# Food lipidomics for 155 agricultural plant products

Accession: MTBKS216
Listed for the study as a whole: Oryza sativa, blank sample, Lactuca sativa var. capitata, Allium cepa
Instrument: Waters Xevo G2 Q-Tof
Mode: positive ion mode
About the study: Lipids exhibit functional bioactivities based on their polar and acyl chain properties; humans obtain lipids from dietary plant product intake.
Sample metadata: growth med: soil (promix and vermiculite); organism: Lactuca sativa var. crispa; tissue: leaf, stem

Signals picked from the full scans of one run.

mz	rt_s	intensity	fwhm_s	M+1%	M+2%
897.021	315	4.1e2	6	-	-
895.817	316	8.5e2	4	-	-
870.698	317	1.4e3	5	-	-
910.518	317	1.2e3	7	-	-
895.950	317	4.9e2	9	-	-
684.646	318	5.2e2	13	-	-
812.622	320	1.4e3	7	-	-
435.330	320	6.0e2	17	-	-
190.962	320	5.1e2	12	-	-
147.935	320	4.6e2	13	-	-
367.284	323	1.1e3	7	-	-
391.278	323	9.9e2	15	-	-
313.276	323	7.6e2	12	-	-
703.631	323	4.0e2	11	-	-
364.317	323	3.8e2	9	-	-
597.486	323	2.9e2	15	-	-
645.573	325	1.3e3	11	-	-
842.621	325	7.8e2	9	-	-
569.442	325	6.5e2	14	-	-
598.471	325	4.4e2	12	-	-
664.624	327	1.6e3	10	-	-
768.641	327	1.4e3	10	-	-
597.434	327	1.1e3	20	-	-
149.931	327	8.4e2	87	-	-
567.416	327	8.1e2	14	-	-
149.026	327	7.8e2	18	-	-
660.594	327	3.2e2	11	-	-
577.516	328	1.7e3	8	-	-
766.649	328	1.6e3	8	-	-
391.284	328	1.3e3	16	-	-
876.528	328	1.0e3	6	-	-
874.532	328	8.9e2	6	-	-
673.488	328	5.7e2	12	-	-
190.958	328	4.8e2	14	-	-
812.612	329	1.7e3	13	29	-
785.580	329	9.6e2	14	-	-
778.564	329	5.4e2	27	-	-
779.526	329	3.0e2	21	-	-
690.505	331	1.3e3	20	-	-
712.483	331	1.0e3	14	-	-
